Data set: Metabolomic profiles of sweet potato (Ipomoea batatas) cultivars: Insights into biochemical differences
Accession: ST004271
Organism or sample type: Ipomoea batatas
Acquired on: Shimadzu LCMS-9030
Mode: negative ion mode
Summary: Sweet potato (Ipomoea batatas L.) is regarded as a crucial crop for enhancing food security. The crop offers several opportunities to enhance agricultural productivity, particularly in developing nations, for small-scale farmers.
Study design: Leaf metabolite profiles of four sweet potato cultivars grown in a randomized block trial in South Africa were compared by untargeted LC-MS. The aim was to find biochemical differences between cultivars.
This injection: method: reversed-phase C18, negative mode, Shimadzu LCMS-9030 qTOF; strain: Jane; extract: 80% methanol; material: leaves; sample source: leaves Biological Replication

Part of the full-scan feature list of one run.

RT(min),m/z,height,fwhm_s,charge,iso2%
8.17,421.4641,2.6e3,1,2,-
8.17,691.1886,1.2e3,5,-,-
8.17,681.2345,2.0e3,8,1,-
8.17,279.1400,1.3e3,3,-,-
8.17,689.2411,1.1e3,6,-,-
8.18,591.4062,2.1e3,5,-,-
8.18,448.3902,2.0e3,2,-,-
8.18,447.7433,1.6e3,2,-,-
8.19,448.3807,2.6e3,3,-,-
8.19,421.4720,1.5e3,2,-,-
8.19,421.6954,1.2e3,2,-,-
8.20,541.3182,3.1e3,6,-,-
8.20,423.3771,1.7e3,2,-,-
8.20,421.5649,1.4e3,2,-,-
8.21,421.8246,1.2e3,3,-,-
8.21,447.5635,1.3e3,2,-,-
8.21,542.3214,1.2e3,5,-,-
8.21,279.1688,1.8e3,4,-,-
8.22,421.4562,1.5e3,3,-,-
8.22,422.3362,1.1e3,3,-,-
8.23,423.6728,1.7e3,2,-,-
8.23,423.4843,1.4e3,1,-,-
8.24,424.0772,1.3e3,2,-,-
8.24,667.2785,1.1e3,6,-,-
8.25,424.3628,1.3e3,2,3,-
8.25,447.3916,2.9e3,3,-,-
8.25,665.2632,1.2e3,5,-,-
8.25,423.8966,1.0e3,1,-,-
8.25,424.7241,9.9e2,5,-,-
8.25,423.6894,9.4e2,3,2,-
8.26,481.2112,2.0e3,11,-,-
8.26,423.5223,1.5e3,2,-,-
8.26,423.8686,1.1e3,2,-,-
8.26,424.3792,2.4e3,4,-,-
8.26,423.4986,1.7e3,1,2,-
8.26,845.4973,1.4e3,5,-,-
8.26,563.1700,1.1e3,11,-,-
8.26,867.4786,1.8e3,6,1,-
8.26,847.5126,1.5e3,7,1,-
8.26,627.2187,1.5e3,6,-,-
8.26,447.3602,1.1e3,6,-,-
8.27,577.1855,1.3e3,10,1,-
8.27,423.7447,1.2e3,2,-,-
8.27,521.2301,1.8e3,9,-,-
8.27,423.4690,1.8e3,1,3,-
8.27,424.6988,1.2e3,2,2,-
8.27,871.5100,1.2e3,7,-,-
8.28,447.3790,3.0e3,1,-,-
8.28,524.1802,2.0e3,10,-,-
8.29,559.2282,2.4e3,16,-,-
8.29,525.1795,1.3e3,9,-,-
8.29,423.5154,1.2e3,4,-,-
8.29,638.2718,1.4e3,6,1,-
8.29,424.4785,1.1e3,8,-,-
8.30,705.2559,9.7e2,4,-,-
8.30,255.2331,2.5e3,11,1,-
8.30,423.5801,1.4e3,3,3,-
8.30,424.6064,9.9e2,3,3,-
8.30,424.5044,9.5e2,8,-,-
8.30,637.2682,3.4e3,7,-,-
8.31,578.2559,1.5e3,6,-,-
8.31,426.2605,1.5e3,10,-,-
8.31,423.6914,1.7e3,2,-,-
8.31,447.3699,1.5e3,3,-,-
8.32,473.2688,1.7e3,10,-,-
8.32,423.9595,1.1e3,2,-,-
8.32,423.7754,1.0e3,1,-,-
8.32,543.2111,1.3e3,14,-,-
8.33,423.4977,2.0e3,1,-,-
8.34,424.3996,9.6e2,4,-,-
8.34,429.3015,2.8e3,6,1,-
8.35,421.3519,1.6e3,1,-,-
8.35,423.4699,1.6e3,3,-,-
8.36,509.2899,1.2e3,8,-,-
8.37,447.3768,1.5e3,2,-,-
8.37,424.0630,1.2e3,1,-,-
8.38,255.1716,2.4e3,1,-,-
8.39,583.3165,1.1e3,5,-,-
8.41,255.1743,2.3e3,1,-,-
8.41,437.2677,1.1e3,12,-,-
8.42,359.2599,1.1e3,3,-,-
8.44,870.5250,1.1e3,11,-,-
8.44,858.5057,1.2e3,7,-,-
8.46,423.3766,3.0e3,18,-,-
8.46,854.5626,1.2e3,9,-,-
8.46,395.2780,1.1e3,6,-,-
8.46,840.4955,1.0e3,17,-,-
8.47,875.5282,1.1e3,9,-,-
8.47,321.2111,1.4e3,7,-,-
8.47,255.1806,1.3e3,2,-,-
8.47,410.3150,1.2e3,5,-,-
8.48,389.2703,1.0e3,6,-,-
8.48,874.5266,3.7e3,15,-,-
8.48,409.3119,3.2e3,5,-,-
8.48,836.5676,1.5e3,8,-,-
8.48,803.5648,1.1e3,6,1,-
8.48,265.1482,1.1e3,5,-,-
8.49,193.0506,2.0e3,11,-,-
8.49,458.3755,1.5e3,6,-,-
8.49,341.2701,1.4e3,4,-,-
8.51,423.3617,1.2e3,5,-,-
8.51,449.3679,9.5e2,10,-,-
8.52,449.4905,9.8e2,2,-,-
8.53,550.1965,1.5e3,7,-,-
8.53,449.9517,9.7e2,2,-,-
8.54,255.1774,1.3e3,3,-,-
8.55,450.3988,3.2e3,2,-,-
8.55,449.7094,1.2e3,2,-,-
8.55,281.2488,1.6e3,10,-,-
8.55,921.5261,1.2e3,6,-,-
8.55,549.1935,3.6e3,8,-,-
8.55,281.1824,2.9e3,7,-,-
8.55,449.6107,1.2e3,1,-,-
8.55,547.2456,9.5e2,17,-,-
8.56,412.1930,2.6e3,11,1,-
8.56,585.2433,2.8e3,12,-,-
8.56,603.2024,1.0e3,8,-,-
8.56,449.5043,1.5e3,2,-,-
8.56,450.6620,1.2e3,5,-,-
8.56,895.5109,1.1e3,7,-,-
8.56,485.2833,9.5e2,9,-,-
8.57,449.8626,1.7e3,2,-,-
8.57,653.2306,1.4e3,8,-,-
8.57,470.1984,2.3e3,10,1,-
8.58,650.4599,3.8e3,5,-,-
8.58,507.2263,1.7e3,10,-,-
8.58,708.4662,1.2e3,7,-,-
8.58,385.1939,1.0e3,5,-,-
8.58,449.4715,9.5e2,2,-,-
8.58,402.1638,1.9e3,6,-,-
8.58,450.4152,1.4e3,3,-,-
8.58,384.9361,1.0e3,12,-,-
8.59,651.4599,2.1e3,5,-,-
8.59,112.9852,1.5e3,8,-,-
8.59,130.9438,2.3e3,123,-,-
8.59,248.9608,1.2e3,9,-,-
8.60,431.1956,2.4e3,8,-,-
8.61,384.1929,3.2e3,8,-,-
8.61,316.9482,9.4e2,8,-,-
8.61,457.3334,9.4e2,5,-,-
8.62,450.8415,1.0e3,4,-,-
8.64,449.4890,1.1e3,1,-,-
8.64,449.7702,9.9e2,1,-,-
8.66,449.8282,9.9e2,2,-,-
8.69,450.3932,1.3e3,2,-,-
8.70,449.7724,1.1e3,1,-,-
8.72,463.2839,1.1e3,9,-,-
8.73,764.5284,1.1e3,9,-,-
8.74,481.3139,1.6e3,7,-,-
8.74,960.3993,1.6e3,10,-,-
8.75,996.3741,9.7e2,7,-,-
8.75,998.3737,1.7e3,10,-,-
8.75,962.3969,3.1e3,10,-,-
8.75,450.3859,1.2e3,4,-,-
8.76,762.5300,9.8e2,10,-,-
8.77,144.9231,1.8e3,17,-,-
8.77,968.3913,1.7e3,10,-,-
8.78,515.3536,1.7e3,5,-,-
8.78,395.2263,1.4e3,4,-,-
8.84,411.2912,1.7e3,5,-,-
8.87,821.5440,1.3e3,11,1,-
8.88,449.4002,1.2e3,2,-,-
8.89,132.9231,1.5e3,15,-,-
8.89,515.2790,2.1e3,16,-,-
8.89,341.3065,1.5e3,5,-,-
8.94,607.2847,1.9e3,4,-,-
8.97,673.2652,1.2e3,4,-,-
8.97,476.2866,1.3e3,13,-,-
9.01,531.2431,2.8e3,5,-,-
9.02,467.2941,1.9e3,7,-,-
9.03,532.2461,1.1e3,7,-,-
9.11,461.3278,2.4e3,5,1,-
9.20,686.4860,1.9e3,62,-,-
9.22,765.5188,1.2e3,10,-,-
9.28,536.3890,2.0e3,104,1,-
9.31,610.3976,1.5e3,7,-,-
9.32,609.3940,3.4e3,8,-,-
9.32,611.3932,1.6e3,7,1,-
9.35,265.1480,1.0e3,19,-,-
9.37,684.4708,2.2e3,49,-,-
9.37,961.6116,9.7e2,11,-,-
9.42,423.3098,1.2e3,7,-,-
9.43,831.5049,1.9e3,25,1,-
9.45,683.2598,1.3e3,10,-,-
9.48,834.5231,1.2e3,39,-,-
9.48,550.4045,9.5e2,10,-,-
9.50,710.5230,1.6e3,6,-,-
9.51,711.5025,2.0e3,4,-,-
9.51,842.4748,1.7e3,6,-,-
9.51,746.5000,2.1e3,6,1,54
9.52,843.4772,1.1e3,7,-,-
9.53,833.5195,2.5e3,40,-,-
9.53,713.5127,1.1e3,40,-,-
9.54,979.5662,1.2e3,7,-,-
9.55,458.3754,1.7e3,46,-,-
9.55,597.3942,2.3e3,7,1,47
9.55,414.3100,1.5e3,6,-,-
9.56,980.5692,9.4e2,5,-,-
9.59,662.2808,1.8e3,93,-,-
9.61,711.4985,1.6e3,38,-,-
9.65,411.2216,1.1e3,6,-,-
9.69,687.4949,1.4e3,45,-,-
9.71,661.4825,2.3e3,54,-,-
9.73,549.4020,1.7e3,118,-,-
9.73,776.5553,1.9e3,9,-,-
9.75,766.5264,1.3e3,10,1,-
9.75,730.5493,1.3e3,8,-,-
9.81,662.4864,9.5e2,44,-,-
9.81,248.9609,1.2e3,5,-,-
9.83,633.4384,1.3e3,6,-,-
9.90,477.2993,3.5e3,12,1,-
9.92,659.4670,1.0e3,52,-,-
9.94,452.2872,1.5e3,10,-,-
9.99,439.3220,1.6e3,7,-,-
10.00,919.5663,2.7e3,12,1,-
10.00,824.5884,2.1e3,17,1,-
10.01,918.5638,3.6e3,15,-,-
10.03,823.5922,2.2e3,15,-,-
10.03,613.4083,3.3e3,8,-,-
10.03,623.4449,1.7e3,10,-,-
10.03,797.5437,1.4e3,11,-,-
10.04,612.4128,3.3e3,9,-,-
10.04,614.4105,1.3e3,7,-,-
10.05,900.6062,1.0e3,9,-,-
10.08,311.2019,1.7e3,119,-,-
10.12,937.5820,1.3e3,8,-,-
10.13,984.5904,2.6e3,8,-,-
10.14,982.7529,1.9e3,1,-,-
10.14,703.3563,9.5e2,6,-,-
10.15,974.5544,2.2e3,7,-,-
10.16,981.7949,1.3e3,3,-,-
10.16,982.7366,1.1e3,5,-,-
10.19,621.3068,1.1e3,7,-,-
10.21,434.3491,1.4e3,18,-,-
10.21,982.7660,1.1e3,2,-,-
10.22,851.6232,9.5e2,18,-,-
10.25,852.6192,9.8e2,18,-,-
10.26,447.3810,9.6e2,5,-,-
10.27,459.3486,1.8e3,6,-,-
10.28,850.6196,1.9e3,20,-,-
10.28,446.3770,2.3e3,7,-,-
10.29,860.6487,2.7e3,17,-,-
10.30,831.4850,1.3e3,2,-,-
10.31,946.5950,1.3e3,17,-,-
10.31,861.6526,1.6e3,16,-,-
10.32,759.7167,2.2e3,1,-,-
10.32,712.6697,1.1e3,6,-,-
10.33,812.4638,2.7e3,14,-,-
10.33,808.5362,3.1e3,12,1,-
10.33,776.5380,1.6e3,9,-,-
10.34,842.4955,1.7e3,10,-,-
10.34,894.5184,9.8e2,14,-,-
10.34,775.5343,3.1e3,13,-,-
10.34,830.4745,3.0e3,12,1,31
10.35,827.5349,3.1e3,13,-,-
10.35,802.5668,1.2e3,11,-,-
10.36,816.5024,1.5e3,13,-,-
10.37,828.5386,1.1e3,14,-,-
10.37,758.7106,3.7e3,4,1,-
10.38,811.5185,1.8e3,13,-,-
10.38,794.5205,9.4e2,14,-,-
10.38,758.7480,1.1e3,1,-,-
10.38,843.4979,1.0e3,5,-,-
10.38,813.4662,1.6e3,13,1,-
10.39,814.6432,1.7e3,18,-,-
10.39,712.7094,1.2e3,2,-,-
10.42,759.7385,1.3e3,3,-,-
10.43,748.6459,9.8e2,7,-,-
10.43,795.4614,9.8e2,15,-,-
10.43,748.6864,1.2e3,1,-,-
10.44,712.6877,1.8e3,3,-,-
10.45,759.6915,1.3e3,3,-,-
10.45,712.7109,9.9e2,2,-,-
10.47,712.6954,1.1e3,1,-,-
10.47,758.7121,2.6e3,1,1,-
10.48,758.6904,1.5e3,7,-,-
10.50,759.6781,1.1e3,3,-,-
10.50,818.5111,1.1e3,5,-,-
10.52,415.3227,1.3e3,5,-,-
10.53,817.5101,1.5e3,7,-,-
10.53,174.9558,9.7e2,15,-,-
10.55,758.7050,1.6e3,2,-,-
10.61,809.4990,1.1e3,9,-,-
10.63,709.4829,3.2e3,49,-,-
10.69,710.4865,1.6e3,43,-,-
10.71,713.5311,1.4e3,2,-,-
10.72,789.5177,1.2e3,6,1,-
10.80,987.6285,1.4e3,11,-,-
10.81,988.6323,9.8e2,12,-,-
10.82,441.3377,1.3e3,4,1,-
10.82,415.3227,1.2e3,7,-,-
10.91,784.5597,2.5e3,8,1,-
10.93,383.3533,1.8e3,6,-,-
10.93,738.5542,1.1e3,6,-,-
10.93,774.5308,1.1e3,8,1,-
10.94,713.5119,9.5e2,6,-,-
10.99,819.5281,2.5e3,8,1,-
11.03,983.5977,1.9e3,8,-,-
11.04,760.5598,1.3e3,9,-,-
11.04,984.6015,1.4e3,8,-,-
11.07,742.5492,1.4e3,6,-,-
11.07,442.3415,1.1e3,8,-,-
11.12,441.3380,3.3e3,7,-,-
11.30,134.8943,1.7e3,14,-,-
11.37,174.9559,2.6e3,20,-,-
11.39,242.9432,1.0e3,8,-,-
11.46,172.8305,1.4e3,17,-,-
11.46,170.8329,1.6e3,20,-,-
11.48,168.8359,1.1e3,18,-,-
11.53,162.8388,1.9e3,7,-,-
11.54,160.8417,1.8e3,8,-,-
11.55,196.8883,1.0e3,3,-,-
11.57,229.8742,9.4e2,3,-,-
11.58,196.8889,1.5e3,1,-,-
11.59,211.9178,9.8e2,17,-,-
11.61,196.8859,1.8e3,2,-,-
11.64,221.9468,2.0e3,17,-,-
11.65,170.8706,1.4e3,22,-,-
11.65,466.8174,9.6e2,22,-,-
11.66,326.9039,1.1e3,15,-,-
11.67,404.8471,1.1e3,23,-,-
11.68,134.8650,1.6e3,31,-,-
11.68,478.7903,1.0e3,22,-,-
11.69,320.8861,1.9e3,21,-,-
11.70,322.8798,3.0e3,16,-,-
11.70,258.9159,2.0e3,31,-,-
11.71,334.8636,1.1e3,19,-,-
11.72,326.8303,3.5e3,19,-,-
11.72,264.8745,1.7e3,27,-,-
11.73,337.8613,1.0e3,16,-,-
11.73,182.8968,1.1e3,18,-,-
11.74,312.8519,1.7e3,17,-,-
11.74,335.8623,1.4e3,16,-,-
11.74,456.7558,1.3e3,18,-,-
11.74,338.8678,2.3e3,19,-,-
11.74,406.8607,1.1e3,13,-,-
11.75,316.8015,1.3e3,18,-,-
11.75,470.8259,1.6e3,13,-,-
11.76,554.7202,2.5e3,15,1,-
11.76,328.8292,1.8e3,18,-,-
11.76,310.8634,1.4e3,26,-,-
11.76,474.7753,9.9e2,2,-,-
11.76,132.8674,1.6e3,29,-,-
11.76,306.8684,1.6e3,11,-,-
11.77,386.8418,3.3e3,22,-,-
11.77,492.7714,1.6e3,19,-,-
11.77,484.8034,1.5e3,15,-,-
11.77,102.9483,1.5e3,21,-,-
11.78,180.8994,2.8e3,27,-,-
11.78,410.8041,2.7e3,16,-,-
11.79,219.0511,9.6e2,31,-,-
11.79,352.8540,1.2e3,18,-,-
11.79,424.7842,3.0e3,18,-,-
11.79,498.7843,1.6e3,15,-,-
11.79,376.8512,1.4e3,20,-,-
11.80,340.8359,2.7e3,22,-,-
11.80,552.7236,1.3e3,6,-,-
11.80,178.9775,1.2e3,17,-,-
11.81,476.7762,1.4e3,18,-,-
11.81,252.8296,1.2e3,15,-,-
11.81,408.7901,1.1e3,11,-,-
11.82,453.7876,1.1e3,14,-,-
11.82,472.8342,1.5e3,24,-,-
11.83,342.8202,2.2e3,19,-,-
11.83,300.8326,1.5e3,15,-,-
11.83,414.7550,1.5e3,13,-,-
11.83,298.8351,3.4e3,17,-,-
11.83,502.7625,1.0e3,18,-,-
11.83,262.8583,2.3e3,17,-,-
11.84,396.7889,1.8e3,18,-,-
11.84,278.8532,1.0e3,12,-,-
11.84,406.8570,9.5e2,2,-,-
11.85,309.8654,1.3e3,16,-,-
11.85,136.9094,1.3e3,30,-,-
11.86,395.7825,1.1e3,14,-,-
11.87,307.8569,3.1e3,32,-,-
11.87,556.7226,1.0e3,16,-,-
11.90,196.8874,2.3e3,27,-,-
11.95,424.8188,1.2e3,31,-,-
11.98,375.8440,1.2e3,8,-,-
12.00,240.9108,1.1e3,28,-,-
12.19,196.8867,9.9e2,4,-,-
